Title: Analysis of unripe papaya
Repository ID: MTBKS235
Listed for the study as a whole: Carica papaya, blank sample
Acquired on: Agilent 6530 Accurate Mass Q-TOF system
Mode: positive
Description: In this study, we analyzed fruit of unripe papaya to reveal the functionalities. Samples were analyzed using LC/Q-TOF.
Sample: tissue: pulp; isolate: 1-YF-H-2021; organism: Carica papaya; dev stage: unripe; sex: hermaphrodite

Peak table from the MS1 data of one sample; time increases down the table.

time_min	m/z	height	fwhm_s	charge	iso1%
0.10	144.981	1.3e3	3	-	-
0.12	255.942	1.5e3	2	-	-
0.16	140.952	2.6e3	10	-	-
0.17	182.973	1.9e3	2	-	-
0.19	158.004	3.6e3	1	-	-
0.22	158.001	3.1e3	1	-	-
0.23	158.004	2.5e3	2	-	-
0.30	223.992	1.4e3	2	-	-
0.31	255.938	2.0e3	7	-	-
0.37	153.948	1.3e3	7	-	-
0.38	152.037	1.3e3	7	-	-
0.40	214.913	1.3e3	19	-	-
0.43	182.978	2.2e3	8	-	-
0.44	140.953	2.6e3	25	-	-
0.45	152.036	1.3e3	2	-	-
0.47	158.002	3.3e3	14	-	-
0.50	130.965	1.7e3	30	-	-
0.52	158.001	3.1e3	3	-	-
0.53	103.956	1.3e3	29	-	-
0.53	223.991	1.6e3	2	-	-
0.54	168.051	3.0e3	2	-	-
0.55	128.950	1.4e3	7	-	-
0.55	182.979	2.1e3	4	-	-
0.57	151.950	1.7e3	17	-	-
0.58	128.025	1.4e3	14	-	-
0.61	198.940	1.3e3	13	-	-
0.62	154.967	1.3e3	18	-	-
0.64	182.976	2.4e3	8	-	-
0.66	255.937	1.7e3	3	-	-
0.69	152.038	1.3e3	7	-	-
0.70	223.989	2.2e3	11	-	-
0.70	255.940	1.6e3	5	-	-
0.70	140.955	2.4e3	7	-	-
0.70	128.953	1.6e3	9	-	-
0.71	255.937	1.8e3	5	-	-
0.72	153.949	1.5e3	7	-	-
0.73	151.947	1.6e3	2	-	-
0.74	158.002	3.3e3	18	-	-
0.77	182.975	2.1e3	3	-	-
0.77	151.950	1.7e3	16	-	-
0.77	130.965	2.0e3	11	-	-
0.78	255.940	1.6e3	3	-	-
0.79	140.954	2.7e3	10	-	-
0.79	182.978	2.4e3	10	-	-
0.80	223.989	1.8e3	4	-	-
0.80	128.025	1.3e3	6	-	-
0.87	96.962	1.7e3	32	-	-
0.88	158.002	3.1e3	49	-	-
0.89	255.942	1.4e3	2	-	-
0.90	143.001	2.7e3	32	-	-
0.93	140.955	2.3e3	10	-	-
0.97	175.976	1.3e3	16	-	-
0.97	223.989	1.9e3	24	-	-
0.99	151.950	1.7e3	21	-	-
1.06	149.955	2.0e3	2	-	-
1.09	128.952	1.6e3	23	-	-
1.11	140.953	1.4e3	2	-	-
1.14	182.976	2.0e3	7	-	-
1.18	128.025	1.3e3	21	-	-
1.19	128.951	1.5e3	4	-	-
1.23	182.976	1.7e3	6	-	-
1.24	129.021	1.4e3	2	-	-
1.26	223.990	1.7e3	3	-	-
1.27	140.954	1.9e3	17	-	-
1.28	182.979	1.9e3	2	-	-
1.32	151.950	2.0e3	35	-	-
1.38	255.939	1.3e3	8	-	-
1.45	128.952	1.7e3	23	-	-
1.47	182.978	1.8e3	9	-	-
1.51	308.216	2.4e3	2	-	-
1.52	96.962	1.8e3	17	-	-
1.55	140.954	1.8e3	11	-	-
1.55	175.976	1.4e3	17	-	-
1.56	146.166	1.3e3	5	-	-
1.56	308.219	4.2e3	6	-	-
1.56	130.965	2.2e3	46	-	-
1.56	470.274	1.7e3	6	1	44
1.58	470.270	1.8e3	3	-	-
1.61	167.014	2.2e3	5	-	-
1.61	186.958	1.5e3	2	-	-
1.63	199.943	4.1e3	4	-	-
1.63	298.942	2.7e3	5	-	-
1.63	314.923	1.9e3	2	-	-
1.63	187.065	2.3e3	7	-	-
1.63	140.966	2.1e3	2	-	-
1.63	424.956	1.8e3	4	-	-
1.63	328.897	1.7e3	6	1	37
1.63	442.879	1.6e3	5	-	-
1.63	639.887	1.6e3	4	-	-
1.63	441.970	1.6e3	4	-	-
1.63	370.959	1.4e3	2	-	-
1.63	309.976	1.3e3	6	-	-
1.63	540.887	1.3e3	4	-	-
1.63	272.950	3.7e3	2	-	-
1.63	184.023	3.7e3	6	-	-
1.63	410.921	3.6e3	5	-	-
1.63	185.960	3.1e3	6	-	-
1.63	400.903	2.8e3	4	1	32
1.63	385.923	2.4e3	5	-	-
1.63	244.000	2.4e3	4	-	-
